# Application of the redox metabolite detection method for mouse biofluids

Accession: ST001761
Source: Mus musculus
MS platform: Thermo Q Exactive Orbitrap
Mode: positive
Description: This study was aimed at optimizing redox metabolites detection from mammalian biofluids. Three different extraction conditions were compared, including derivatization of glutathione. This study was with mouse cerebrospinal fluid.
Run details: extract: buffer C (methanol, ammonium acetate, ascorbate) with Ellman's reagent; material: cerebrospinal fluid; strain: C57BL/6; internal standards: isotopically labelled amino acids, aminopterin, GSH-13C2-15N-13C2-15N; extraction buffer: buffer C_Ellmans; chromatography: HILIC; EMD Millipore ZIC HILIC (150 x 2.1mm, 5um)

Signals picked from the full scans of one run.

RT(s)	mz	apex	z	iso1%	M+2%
553	363.061	1.7e5	-	-	-
553	268.103	1.3e5	-	-	-
554	147.076	9.1e7	1	6	1
554	130.050	7.9e7	1	6	1
554	84.044	3.6e6	1	5	-
554	375.040	1.2e6	-	-	-
554	101.071	9.8e5	1	5	-
554	567.049	8.8e5	-	-	-
554	171.076	6.3e5	1	6	-
554	416.067	3.8e5	1	22	-
554	566.041	3.1e5	-	-	-
554	102.055	3.0e5	-	-	-
554	507.126	1.3e5	-	-	-
556	148.073	6.8e5	-	-	-
556	135.101	6.2e5	-	-	-
556	131.047	2.4e5	-	-	-
556	256.012	2.3e5	-	-	-
557	391.018	8.8e5	1	16	4
557	147.071	6.0e5	-	-	-
557	130.045	5.4e5	-	-	-
557	130.046	4.8e5	-	-	-
557	281.061	4.2e5	-	-	-
557	147.123	1.9e5	-	-	-
557	130.089	1.8e5	-	-	-
559	130.056	2.3e5	-	-	-
559	147.030	1.5e5	-	-	-
559	133.061	1.2e5	-	-	-
560	74.096	6.8e6	-	-	-
560	102.128	2.8e5	-	-	-
560	151.048	1.3e5	-	-	-
562	148.080	2.9e6	-	-	-
562	169.058	8.7e5	1	5	-
562	298.039	2.2e5	-	-	-
565	267.097	2.3e5	-	-	-
565	302.994	1.9e5	-	-	-
566	74.096	7.9e6	-	-	-
566	365.105	1.4e6	1	13	-
566	221.003	5.5e5	1	8	-
566	397.022	1.8e5	1	22	-
566	146.980	1.8e5	-	-	-
566	256.092	1.5e5	-	-	-
572	74.096	6.8e6	-	-	-
572	162.076	1.5e6	1	7	-
572	180.086	5.9e5	1	7	-
572	144.065	3.0e5	-	-	-
572	448.363	1.5e5	-	-	-
578	227.114	9.6e5	1	9	-
578	135.101	3.7e5	-	-	-
583	154.074	1.1e6	-	-	-
583	106.050	3.9e5	-	-	-
583	136.064	1.9e5	-	-	-
586	123.040	3.1e5	-	-	-
592	144.982	3.5e5	-	-	-
592	184.073	2.2e5	-	-	-
592	198.085	2.0e5	-	-	-
592	464.373	1.5e5	-	-	-
593	139.055	3.1e5	-	-	-
598	74.096	7.6e6	-	-	-
598	176.103	1.6e6	1	7	-
598	159.076	1.3e6	1	7	-
598	139.123	5.5e5	1	9	-
598	544.457	3.5e5	1	34	9
598	111.092	2.3e5	-	-	-
598	113.107	2.1e5	-	-	-
598	236.998	1.9e5	-	-	-
598	436.341	1.6e5	-	-	-
598	572.488	1.5e5	-	-	-
598	182.165	1.4e5	-	-	-
599	156.077	1.1e6	-	-	-
599	598.000	7.8e5	1	28	16
599	626.031	1.7e5	1	33	-
601	166.071	1.2e6	-	-	-
603	174.998	2.9e5	-	-	-
605	241.129	1.2e6	-	-	-
605	235.056	1.5e5	-	-	-
607	212.043	2.5e5	-	-	-
607	385.022	1.4e5	1	24	-
607	256.030	1.3e5	-	-	-
610	276.118	1.9e6	1	10	-
612	166.071	3.0e6	1	5	1
612	210.061	8.7e5	1	7	-
612	192.050	7.8e5	1	8	-
612	233.026	6.3e5	1	10	-
612	255.008	5.5e5	-	-	-
616	135.101	4.6e5	-	-	-
618	165.087	1.5e6	-	-	-
618	365.105	4.6e5	1	13	-
618	232.129	3.1e5	-	-	-
618	132.077	1.8e5	-	-	-
618	441.162	1.5e5	-	-	-
618	278.086	1.3e5	-	-	-
620	74.096	4.4e6	-	-	-
620	231.097	2.3e5	-	-	-
623	156.987	1.7e5	-	-	-
623	451.007	1.6e5	-	-	-
625	74.096	6.5e6	-	-	-
625	249.045	3.1e5	-	-	-
625	277.139	1.7e5	-	-	-
640	164.067	1.7e5	-	-	-
642	142.948	1.4e5	-	-	-
644	74.096	4.9e6	-	-	-
644	414.005	3.7e5	1	16	-
644	418.961	1.4e5	-	-	-
647	233.113	1.5e5	-	-	-
651	233.149	2.8e5	-	-	-
653	598.000	2.9e5	1	24	-
655	252.992	5.6e5	1	8	-
655	181.008	3.4e5	-	-	-
655	274.974	1.4e5	-	-	-
660	74.096	5.8e6	-	-	-
660	104.107	2.0e6	1	5	-
660	391.044	2.0e5	-	-	-
660	90.091	1.5e5	-	-	-
666	74.096	5.4e6	-	-	-
666	139.018	1.3e5	-	-	-
686	74.096	5.1e6	1	5	-
686	114.091	5.2e5	-	-	-
688	128.953	2.7e5	-	-	-
697	123.040	3.0e5	1	13	-
699	156.948	1.5e5	-	-	-
701	602.020	1.8e5	1	32	17
701	407.269	1.5e5	-	-	-
706	114.091	4.8e5	-	-	-
708	74.096	6.0e6	1	5	-
708	142.938	3.1e5	-	-	-
712	619.166	2.6e5	-	-	-
712	164.920	2.5e5	-	-	-
714	142.939	3.8e5	-	-	-
714	262.887	2.7e5	-	-	-
714	284.196	2.0e5	-	-	-
714	104.071	1.8e5	-	-	-
717	74.096	5.6e6	-	-	-
721	74.096	3.8e6	-	-	-
723	180.087	5.7e5	1	8	-
723	162.076	4.9e5	-	-	-
725	234.077	1.3e5	-	-	-
732	243.965	6.0e5	1	6	-
732	464.940	1.4e5	-	-	-
734	320.001	1.9e5	1	14	-
745	74.096	5.1e6	-	-	-
745	135.101	3.9e5	-	-	-
745	139.018	1.3e5	-	-	-
747	97.991	1.5e5	-	-	-
749	123.040	2.9e5	-	-	-
752	74.096	4.6e6	-	-	-
756	74.096	5.0e6	-	-	-
758	114.091	4.8e5	-	-	-
758	164.128	1.6e5	-	-	-
758	165.087	1.3e5	-	-	-
763	139.018	1.4e5	-	-	-
771	74.096	5.0e6	-	-	-
771	189.160	6.5e5	1	10	-
771	116.071	2.2e5	-	-	-
771	133.097	1.8e5	-	-	-
771	414.006	1.6e5	-	-	-
778	139.018	1.3e5	-	-	-
780	191.139	3.9e5	1	7	-
780	135.101	3.8e5	-	-	-
784	74.096	3.7e6	-	-	-
791	139.018	1.3e5	-	-	-
798	414.005	2.7e5	-	-	-
798	165.087	1.2e5	-	-	-
804	74.096	4.5e6	-	-	-
804	114.091	4.7e5	-	-	-
808	74.096	4.7e6	-	-	-
808	414.005	1.8e5	-	-	-
813	123.040	2.9e5	-	-	-
817	74.096	4.4e6	-	-	-
826	157.170	2.4e5	-	-	-
828	74.096	4.6e6	-	-	-
830	135.101	4.3e5	-	-	-
844	114.091	5.0e5	-	-	-
844	414.005	3.4e5	-	-	-
844	165.087	1.3e5	-	-	-
846	147.113	1.4e6	1	7	-
846	155.127	5.6e5	-	-	-
846	135.101	3.9e5	-	-	-
847	74.096	4.7e6	-	-	-
847	130.086	7.7e5	1	8	-
847	137.103	2.9e5	-	-	-
852	414.005	6.1e5	-	-	-
861	74.096	6.6e6	-	-	-
873	74.096	4.1e6	-	-	-
876	74.096	7.6e6	-	-	-
879	135.101	3.9e5	-	-	-
884	430.000	1.5e5	1	19	-
885	175.119	5.3e6	1	6	1
885	149.023	2.7e5	-	-	-
890	185.127	5.5e6	-	-	-
890	139.123	5.8e5	-	-	-
890	114.091	5.4e5	-	-	-
890	135.101	4.4e5	-	-	-
890	75.100	4.0e5	-	-	-
890	102.128	2.7e5	-	-	-
890	184.124	2.7e5	-	-	-
896	74.096	6.5e6	-	-	-
912	74.096	6.0e6	-	-	-
918	135.102	4.1e5	-	-	-
923	139.123	5.8e5	-	-	-
924	414.005	6.2e5	1	15	-
